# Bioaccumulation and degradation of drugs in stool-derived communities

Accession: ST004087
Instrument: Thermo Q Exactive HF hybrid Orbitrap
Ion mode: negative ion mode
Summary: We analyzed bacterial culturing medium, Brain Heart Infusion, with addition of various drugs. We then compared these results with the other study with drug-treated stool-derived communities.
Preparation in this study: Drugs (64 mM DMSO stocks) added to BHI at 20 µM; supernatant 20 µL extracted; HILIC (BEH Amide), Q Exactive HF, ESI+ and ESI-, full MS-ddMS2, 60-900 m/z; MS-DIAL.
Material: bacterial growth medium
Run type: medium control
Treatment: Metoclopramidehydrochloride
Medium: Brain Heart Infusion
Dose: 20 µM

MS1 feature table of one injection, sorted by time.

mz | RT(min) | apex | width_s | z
169.061 | 1.84 | 1.8e5 | 4 | -
184.061 | 1.84 | 6.8e5 | 3 | 1
405.116 | 1.84 | 1.4e5 | 2 | -
425.241 | 1.85 | 1.2e6 | 8 | 1
94.994 | 1.85 | 4.8e5 | 2 | -
174.933 | 1.85 | 2.0e5 | 5 | -
298.055 | 1.85 | 1.8e5 | 2 | -
246.098 | 1.85 | 1.3e5 | 8 | -
745.358 | 1.86 | 7.6e5 | 4 | 1
275.039 | 1.86 | 4.8e5 | 3 | -
99.044 | 1.86 | 4.2e5 | 4 | -
313.114 | 1.86 | 3.7e5 | 4 | -
215.049 | 1.86 | 3.7e5 | 3 | -
245.114 | 1.86 | 2.8e5 | 4 | -
154.062 | 1.86 | 1.7e5 | 3 | -
187.042 | 1.86 | 1.6e5 | 4 | -
323.098 | 1.86 | 1.6e5 | 3 | -
244.130 | 1.86 | 1.4e5 | 3 | -
600.251 | 1.87 | 1.4e6 | 9 | 1
119.034 | 1.87 | 7.9e5 | 14 | -
261.088 | 1.87 | 2.9e5 | 3 | -
197.056 | 1.87 | 1.7e5 | 6 | -
508.278 | 1.87 | 1.7e5 | 3 | -
191.997 | 1.87 | 1.5e5 | 3 | -
101.024 | 1.87 | 7.2e5 | 12 | -
209.104 | 1.87 | 2.2e5 | 3 | -
467.252 | 1.87 | 1.3e5 | 3 | -
229.119 | 1.88 | 4.5e5 | 9 | -
94.994 | 1.88 | 3.9e5 | 12 | -
200.056 | 1.88 | 2.9e5 | 5 | -
485.262 | 1.88 | 1.8e5 | 4 | 1
161.009 | 1.88 | 1.6e5 | 2 | -
338.172 | 1.89 | 1.4e6 | 7 | 1
455.168 | 1.89 | 1.5e5 | 6 | -
376.224 | 1.89 | 1.4e5 | 5 | -
352.152 | 1.89 | 1.3e5 | 6 | -
356.256 | 1.89 | 1.1e6 | 3 | 1
191.002 | 1.89 | 1.0e6 | 4 | 1
124.062 | 1.89 | 8.6e5 | 3 | -
164.057 | 1.89 | 6.3e5 | 3 | -
389.157 | 1.89 | 5.9e5 | 6 | -
348.133 | 1.89 | 3.9e5 | 4 | 1
375.152 | 1.89 | 3.5e5 | 4 | -
519.210 | 1.89 | 3.0e5 | 2 | -
326.092 | 1.89 | 1.4e5 | 2 | -
336.120 | 1.90 | 1.0e6 | 3 | 1
389.097 | 1.90 | 4.6e5 | 3 | 1
209.049 | 1.90 | 4.1e5 | 3 | -
551.215 | 1.90 | 3.8e5 | 3 | 1
338.100 | 1.90 | 1.8e5 | 4 | -
504.166 | 1.90 | 1.4e5 | 1 | -
231.044 | 1.91 | 8.7e5 | 11 | -
588.269 | 1.91 | 5.3e5 | 3 | 1
426.150 | 1.91 | 5.2e5 | 4 | -
518.226 | 1.91 | 4.5e5 | 3 | -
514.198 | 1.91 | 1.9e5 | 3 | -
351.094 | 1.91 | 1.5e5 | 5 | -
419.113 | 1.91 | 1.4e5 | 3 | -
427.138 | 1.92 | 8.8e5 | 2 | -
271.145 | 1.92 | 5.0e5 | 3 | -
566.284 | 1.92 | 2.5e5 | 4 | 1
584.367 | 1.92 | 1.9e5 | 3 | -
464.190 | 1.92 | 1.8e5 | 2 | -
265.066 | 1.92 | 1.8e5 | 7 | -
313.079 | 1.92 | 1.6e5 | 2 | -
390.160 | 1.92 | 1.6e5 | 4 | -
180.033 | 1.92 | 1.3e5 | 3 | -
116.071 | 1.92 | 8.7e5 | 15 | -
152.023 | 1.92 | 7.5e5 | 3 | -
353.068 | 1.92 | 4.1e5 | 3 | -
441.199 | 1.92 | 4.1e5 | 3 | 1
303.060 | 1.92 | 3.9e5 | 2 | -
132.056 | 1.92 | 3.7e5 | 3 | -
285.084 | 1.92 | 3.0e5 | 3 | -
296.957 | 1.92 | 2.8e5 | 3 | -
108.019 | 1.92 | 2.7e5 | 3 | -
271.111 | 1.92 | 1.9e5 | 3 | -
737.247 | 1.92 | 1.8e5 | 3 | -
303.120 | 1.92 | 1.6e5 | 6 | -
135.970 | 1.92 | 1.5e5 | 18 | -
232.119 | 1.92 | 1.5e5 | 4 | -
214.022 | 1.92 | 1.4e5 | 3 | -
331.022 | 1.92 | 1.4e5 | 9 | -
226.145 | 1.92 | 1.4e5 | 5 | -
479.062 | 1.92 | 1.3e5 | 3 | -
273.109 | 1.92 | 1.3e5 | 5 | -
265.019 | 1.93 | 1.1e6 | 3 | -
429.145 | 1.93 | 6.3e5 | 3 | 1
172.097 | 1.93 | 6.1e5 | 4 | -
157.036 | 1.93 | 5.7e5 | 3 | -
505.267 | 1.93 | 2.7e5 | 3 | -
167.001 | 1.93 | 2.1e5 | 8 | -
385.148 | 1.93 | 2.1e5 | 3 | -
552.199 | 1.93 | 1.9e5 | 3 | -
370.198 | 1.93 | 1.8e5 | 3 | -
416.204 | 1.93 | 1.7e5 | 5 | -
373.104 | 1.93 | 1.5e5 | 3 | -
385.125 | 1.93 | 1.4e5 | 4 | -
305.021 | 1.93 | 1.4e5 | 4 | -
159.040 | 1.93 | 1.3e5 | 6 | -
381.097 | 1.93 | 1.3e5 | 2 | -
112.040 | 1.93 | 1.3e5 | 5 | -
361.162 | 1.94 | 1.0e6 | 4 | 1
228.101 | 1.94 | 7.0e5 | 4 | -
175.024 | 1.94 | 4.1e5 | 10 | -
466.148 | 1.94 | 4.1e5 | 3 | 1
404.183 | 1.94 | 3.2e5 | 3 | -
113.803 | 1.94 | 2.5e5 | 3 | -
113.806 | 1.94 | 2.0e5 | 3 | -
325.081 | 1.94 | 1.7e5 | 5 | -
204.070 | 1.94 | 1.6e5 | 3 | -
248.079 | 1.94 | 1.6e5 | 4 | -
381.020 | 1.94 | 1.3e5 | 6 | -
152.986 | 1.95 | 1.2e6 | 4 | -
263.081 | 1.95 | 1.1e6 | 5 | 1
188.092 | 1.95 | 6.5e5 | 8 | -
472.194 | 1.95 | 6.1e5 | 4 | 1
327.029 | 1.95 | 4.0e5 | 5 | -
425.204 | 1.95 | 3.3e5 | 4 | 1
311.065 | 1.95 | 3.2e5 | 5 | -
194.012 | 1.95 | 2.0e5 | 4 | -
430.183 | 1.95 | 1.8e5 | 3 | -
260.114 | 1.95 | 1.8e5 | 4 | -
249.019 | 1.95 | 1.7e5 | 4 | -
228.069 | 1.95 | 1.6e5 | 4 | -
323.106 | 1.95 | 1.5e5 | 4 | -
262.120 | 1.95 | 1.4e5 | 5 | -
200.092 | 1.95 | 5.6e5 | 8 | 1
293.115 | 1.95 | 5.0e5 | 3 | -
629.237 | 1.95 | 4.6e5 | 2 | 1
373.034 | 1.95 | 3.9e5 | 6 | -
131.034 | 1.95 | 2.9e5 | 7 | -
390.240 | 1.95 | 2.7e5 | 3 | -
82.953 | 1.95 | 2.4e5 | 11 | -
477.197 | 1.95 | 2.3e5 | 4 | -
572.273 | 1.95 | 2.0e5 | 3 | -
521.226 | 1.95 | 1.8e5 | 3 | -
263.058 | 1.95 | 1.4e5 | 10 | -
181.017 | 1.95 | 1.4e5 | 8 | -
429.199 | 1.96 | 4.6e5 | 3 | 1
386.157 | 1.96 | 4.3e5 | 4 | -
211.028 | 1.96 | 3.6e5 | 18 | -
315.081 | 1.96 | 3.0e5 | 3 | -
252.948 | 1.96 | 2.9e5 | 3 | -
113.007 | 1.96 | 2.6e5 | 9 | -
295.091 | 1.96 | 2.3e5 | 7 | -
494.179 | 1.96 | 2.1e5 | 3 | -
350.091 | 1.96 | 1.7e5 | 2 | -
402.152 | 1.96 | 1.7e5 | 4 | -
473.278 | 1.96 | 1.6e5 | 6 | -
228.172 | 1.96 | 1.3e5 | 5 | -
61.987 | 1.97 | 6.0e5 | 9 | -
154.980 | 1.97 | 4.7e5 | 4 | -
323.092 | 1.97 | 2.6e5 | 3 | -
185.056 | 1.97 | 2.4e5 | 6 | -
173.071 | 1.97 | 1.9e5 | 2 | -
602.321 | 1.97 | 1.9e5 | 3 | -
267.010 | 1.97 | 1.5e5 | 17 | -
426.236 | 1.97 | 1.4e5 | 2 | -
181.098 | 1.97 | 1.3e5 | 3 | -
201.088 | 1.97 | 1.3e6 | 5 | 1
225.061 | 1.97 | 1.0e6 | 7 | 1
570.351 | 1.97 | 3.7e5 | 3 | 1
311.140 | 1.97 | 3.6e5 | 3 | -
124.040 | 1.97 | 2.9e5 | 28 | -
257.089 | 1.97 | 1.4e5 | 2 | -
255.072 | 1.98 | 1.5e6 | 3 | 1
290.071 | 1.98 | 3.9e5 | 3 | -
174.040 | 1.98 | 3.7e5 | 14 | -
439.293 | 1.98 | 2.5e5 | 6 | 1
157.014 | 1.98 | 1.9e5 | 8 | -
271.130 | 1.98 | 1.7e5 | 4 | -
182.068 | 1.98 | 1.5e5 | 3 | -
189.040 | 1.98 | 1.3e5 | 4 | -
158.045 | 1.99 | 1.2e6 | 4 | 1
313.114 | 1.99 | 1.0e6 | 3 | -
68.995 | 1.99 | 8.7e5 | 13 | -
338.110 | 1.99 | 8.3e5 | 3 | 1
202.072 | 1.99 | 5.4e5 | 15 | -
477.247 | 1.99 | 4.9e5 | 2 | 1
283.120 | 1.99 | 3.4e5 | 2 | 1
71.013 | 1.99 | 3.3e5 | 6 | -
219.077 | 1.99 | 3.0e5 | 4 | -
325.152 | 1.99 | 2.8e5 | 3 | -
114.055 | 1.99 | 2.7e5 | 4 | -
522.304 | 1.99 | 2.3e5 | 3 | -
381.152 | 1.99 | 2.0e5 | 3 | -
275.071 | 1.99 | 2.0e5 | 4 | -
275.059 | 1.99 | 1.7e5 | 4 | -
163.061 | 1.99 | 1.5e5 | 5 | -
149.045 | 1.99 | 1.5e5 | 8 | -
269.088 | 1.99 | 1.5e5 | 2 | -
411.189 | 1.99 | 1.3e5 | 7 | -
285.113 | 1.99 | 4.6e5 | 3 | -
456.233 | 1.99 | 3.5e5 | 3 | 1
414.200 | 1.99 | 3.4e5 | 3 | 1
363.129 | 1.99 | 3.3e5 | 2 | -
198.077 | 1.99 | 2.4e5 | 3 | -
250.133 | 1.99 | 2.4e5 | 2 | -
404.171 | 1.99 | 2.3e5 | 3 | -
296.100 | 1.99 | 2.2e5 | 3 | -
62.284 | 1.99 | 1.9e5 | 3 | -
62.283 | 1.99 | 1.8e5 | 3 | -
123.056 | 1.99 | 1.8e5 | 4 | -
169.098 | 1.99 | 1.7e5 | 3 | -
312.132 | 1.99 | 1.7e5 | 2 | -
98.035 | 1.99 | 1.7e5 | 2 | -
187.018 | 1.99 | 1.5e5 | 3 | -
271.145 | 1.99 | 1.4e5 | 3 | -
349.061 | 1.99 | 1.3e5 | 3 | -
408.189 | 1.99 | 1.3e5 | 2 | -
94.980 | 2.00 | 1.0e6 | 4 | -
184.072 | 2.00 | 8.3e5 | 3 | 1
368.194 | 2.00 | 3.3e5 | 3 | -
378.217 | 2.00 | 2.3e5 | 3 | -
143.034 | 2.00 | 2.0e5 | 6 | -
393.098 | 2.00 | 1.8e5 | 4 | -
275.045 | 2.00 | 1.8e5 | 3 | -
431.192 | 2.00 | 1.5e5 | 4 | -
399.225 | 2.00 | 1.4e5 | 4 | -
241.083 | 2.01 | 8.7e5 | 4 | 1
298.130 | 2.01 | 4.3e5 | 3 | 1
213.034 | 2.01 | 3.3e5 | 5 | -
493.315 | 2.01 | 2.6e5 | 2 | -
248.023 | 2.01 | 2.2e5 | 5 | -
530.239 | 2.01 | 1.9e5 | 3 | 1
590.252 | 2.01 | 1.6e5 | 2 | -
242.052 | 2.02 | 5.0e5 | 6 | -
625.303 | 2.02 | 4.7e5 | 3 | 1
367.105 | 2.02 | 4.7e5 | 6 | -
198.088 | 2.02 | 2.8e5 | 2 | -
388.209 | 2.02 | 2.5e5 | 5 | -
411.108 | 2.02 | 1.7e5 | 3 | -
306.157 | 2.02 | 8.0e5 | 3 | 1
471.282 | 2.02 | 2.9e5 | 3 | -
397.209 | 2.02 | 2.8e5 | 3 | -
199.181 | 2.02 | 1.9e5 | 3 | -
468.247 | 2.02 | 1.6e5 | 6 | -
402.225 | 2.02 | 1.3e5 | 3 | -
214.083 | 2.03 | 1.5e6 | 3 | -
60.793 | 2.03 | 3.8e5 | 3 | -
372.157 | 2.03 | 3.6e5 | 4 | 1
60.792 | 2.03 | 3.4e5 | 3 | -
244.169 | 2.03 | 2.9e5 | 3 | -
78.779 | 2.03 | 1.5e5 | 6 | -
150.055 | 2.03 | 1.4e5 | 2 | -
550.336 | 2.03 | 1.3e5 | 2 | -
357.165 | 2.04 | 1.5e6 | 3 | 1
279.148 | 2.04 | 4.0e5 | 3 | -
458.263 | 2.04 | 3.4e5 | 2 | -
343.096 | 2.04 | 3.1e5 | 3 | -
299.034 | 2.04 | 2.8e5 | 3 | -
690.385 | 2.04 | 2.2e5 | 3 | 1
311.159 | 2.04 | 2.2e5 | 3 | -
306.167 | 2.04 | 2.0e5 | 3 | -
195.113 | 2.04 | 1.8e5 | 3 | -
406.235 | 2.04 | 1.7e5 | 3 | -
450.236 | 2.04 | 1.7e5 | 4 | -
418.256 | 2.04 | 1.5e5 | 2 | -
281.145 | 2.04 | 1.3e5 | 3 | -
78.781 | 2.04 | 1.3e5 | 6 | -
316.167 | 2.04 | 6.8e5 | 3 | -
346.141 | 2.04 | 4.6e5 | 3 | 1
582.315 | 2.04 | 3.7e5 | 2 | -
354.141 | 2.04 | 3.1e5 | 3 | -
289.104 | 2.04 | 1.4e5 | 3 | -
538.361 | 2.04 | 1.4e5 | 3 | -
340.224 | 2.05 | 1.4e6 | 8 | 1
887.469 | 2.05 | 8.1e5 | 4 | 1
376.225 | 2.05 | 7.8e5 | 3 | 1
61.987 | 2.05 | 5.7e5 | 7 | -
247.039 | 2.05 | 4.1e5 | 3 | -
399.261 | 2.05 | 2.6e5 | 3 | 1
268.032 | 2.05 | 2.2e5 | 5 | -
434.158 | 2.05 | 1.4e5 | 5 | -
283.120 | 2.06 | 1.5e6 | 2 | 1
329.126 | 2.06 | 4.0e5 | 2 | 1
192.077 | 2.07 | 7.3e5 | 3 | 1
266.115 | 2.07 | 6.4e5 | 3 | 1
235.120 | 2.07 | 5.2e5 | 2 | -
344.097 | 2.07 | 3.2e5 | 3 | -
212.092 | 2.07 | 2.6e5 | 3 | -
390.167 | 2.07 | 2.3e5 | 3 | -
496.314 | 2.07 | 1.5e5 | 4 | -
429.113 | 2.07 | 1.4e5 | 3 | -
226.862 | 2.07 | 1.2e6 | 3 | -
144.909 | 2.07 | 8.2e5 | 3 | -
216.930 | 2.07 | 3.8e5 | 5 | -
225.865 | 2.07 | 2.5e5 | 2 | -
246.848 | 2.07 | 2.4e5 | 3 | -
112.963 | 2.07 | 2.0e5 | 5 | -
143.901 | 2.07 | 1.3e5 | 3 | -
267.092 | 2.08 | 9.4e5 | 2 | -
116.071 | 2.08 | 7.7e5 | 3 | -
634.325 | 2.08 | 7.2e5 | 4 | 1
240.099 | 2.08 | 4.3e5 | 3 | -
306.157 | 2.08 | 3.9e5 | 3 | -
575.203 | 2.08 | 3.2e5 | 3 | 1
352.163 | 2.08 | 2.8e5 | 2 | -
80.964 | 2.08 | 2.6e5 | 3 | -
523.124 | 2.08 | 2.5e5 | 3 | 1
313.098 | 2.08 | 1.8e5 | 2 | -
467.080 | 2.09 | 9.1e5 | 3 | 1
231.932 | 2.09 | 8.0e5 | 22 | -
165.076 | 2.09 | 7.1e5 | 3 | -
322.072 | 2.09 | 6.8e5 | 3 | 1
412.209 | 2.09 | 5.5e5 | 2 | -
211.082 | 2.09 | 3.2e5 | 3 | -
421.137 | 2.09 | 2.7e5 | 2 | 1
187.941 | 2.09 | 1.9e5 | 14 | -
439.140 | 2.09 | 1.8e5 | 3 | -
332.114 | 2.09 | 1.7e5 | 2 | -
297.050 | 2.09 | 1.6e5 | 4 | -
358.083 | 2.09 | 1.5e5 | 3 | -
279.070 | 2.09 | 1.5e5 | 4 | -
125.024 | 2.09 | 1.5e5 | 6 | -
359.001 | 2.09 | 1.3e5 | 3 | -
317.007 | 2.09 | 1.3e5 | 9 | -
373.069 | 2.09 | 1.5e6 | 3 | 1
173.056 | 2.09 | 1.2e6 | 3 | 1
519.159 | 2.09 | 1.1e6 | 3 | 1
316.167 | 2.09 | 1.0e6 | 2 | 1
113.035 | 2.09 | 7.2e5 | 4 | -
295.053 | 2.09 | 3.8e5 | 4 | -
442.218 | 2.09 | 3.6e5 | 3 | 1
143.045 | 2.09 | 3.5e5 | 3 | -
537.239 | 2.09 | 3.3e5 | 2 | 1
391.149 | 2.09 | 2.7e5 | 2 | -
364.201 | 2.09 | 2.3e5 | 4 | -
215.086 | 2.09 | 2.0e5 | 7 | -
588.308 | 2.09 | 1.6e5 | 3 | -
487.187 | 2.09 | 1.6e5 | 4 | -
509.237 | 2.10 | 4.2e5 | 2 | -
763.371 | 2.10 | 2.3e5 | 2 | 1
685.361 | 2.10 | 1.8e5 | 2 | -
539.267 | 2.10 | 1.6e5 | 3 | -
191.002 | 2.10 | 1.5e5 | 3 | -
328.224 | 2.11 | 1.5e6 | 4 | 1
404.114 | 2.11 | 2.4e5 | 3 | -
527.157 | 2.11 | 2.1e5 | 2 | -
145.991 | 2.11 | 1.9e5 | 4 | -
375.121 | 2.11 | 1.9e5 | 3 | -
488.183 | 2.11 | 1.5e5 | 2 | -
441.236 | 2.12 | 9.9e5 | 3 | 1
245.114 | 2.12 | 9.8e5 | 4 | 1
234.101 | 2.12 | 7.1e5 | 2 | -
493.188 | 2.12 | 4.5e5 | 2 | -
264.076 | 2.12 | 3.0e5 | 2 | -
303.050 | 2.12 | 2.2e5 | 3 | -
135.030 | 2.12 | 2.0e5 | 2 | -
477.213 | 2.12 | 1.9e5 | 2 | -
309.121 | 2.12 | 1.8e5 | 4 | -
498.257 | 2.12 | 1.8e5 | 3 | -
125.035 | 2.12 | 1.7e5 | 3 | -
501.186 | 2.12 | 1.6e5 | 2 | -
413.277 | 2.12 | 1.4e5 | 8 | -
495.240 | 2.12 | 1.4e5 | 2 | -
625.336 | 2.12 | 1.5e6 | 3 | 1
326.209 | 2.12 | 1.4e6 | 5 | 1
68.995 | 2.12 | 8.8e5 | 4 | -
116.071 | 2.12 | 8.2e5 | 2 | -
261.055 | 2.12 | 7.0e5 | 3 | 1
246.098 | 2.12 | 3.5e5 | 3 | -
358.181 | 2.12 | 3.4e5 | 7 | -
671.306 | 2.12 | 2.8e5 | 4 | 1
113.007 | 2.12 | 2.2e5 | 8 | -
281.125 | 2.12 | 2.0e5 | 3 | -
454.232 | 2.12 | 1.8e5 | 2 | -
443.178 | 2.12 | 1.6e5 | 3 | -
468.247 | 2.12 | 1.5e5 | 3 | -
440.201 | 2.12 | 1.5e5 | 4 | 1
692.400 | 2.12 | 1.4e5 | 2 | -
100.003 | 2.13 | 3.1e5 | 4 | -
385.246 | 2.13 | 2.1e5 | 3 | -
392.220 | 2.13 | 1.9e5 | 4 | -
429.218 | 2.13 | 1.8e5 | 4 | 1
361.137 | 2.13 | 1.6e5 | 3 | -
314.184 | 2.14 | 1.2e6 | 2 | 1
139.984 | 2.14 | 9.8e5 | 3 | -
342.167 | 2.14 | 9.8e5 | 3 | 1
322.131 | 2.14 | 3.0e5 | 2 | 1
348.193 | 2.14 | 2.5e5 | 2 | -
203.067 | 2.14 | 2.5e5 | 6 | -
302.162 | 2.14 | 1.9e5 | 2 | -
415.220 | 2.14 | 1.7e5 | 4 | -
587.330 | 2.14 | 1.4e5 | 3 | -
295.112 | 2.15 | 8.7e5 | 3 | 1
219.008 | 2.15 | 4.6e5 | 3 | -
526.234 | 2.15 | 3.2e5 | 2 | -
317.136 | 2.15 | 1.7e5 | 3 | -
362.209 | 2.15 | 1.3e5 | 2 | -
302.151 | 2.15 | 5.9e5 | 2 | -
378.143 | 2.15 | 5.5e5 | 4 | 1
264.088 | 2.15 | 3.9e5 | 3 | -
195.114 | 2.15 | 2.0e5 | 2 | -
678.385 | 2.15 | 1.3e5 | 3 | -
344.146 | 2.16 | 7.4e5 | 2 | 1
424.184 | 2.16 | 6.2e5 | 2 | -
296.100 | 2.16 | 6.1e5 | 2 | -
367.163 | 2.16 | 2.3e5 | 2 | -
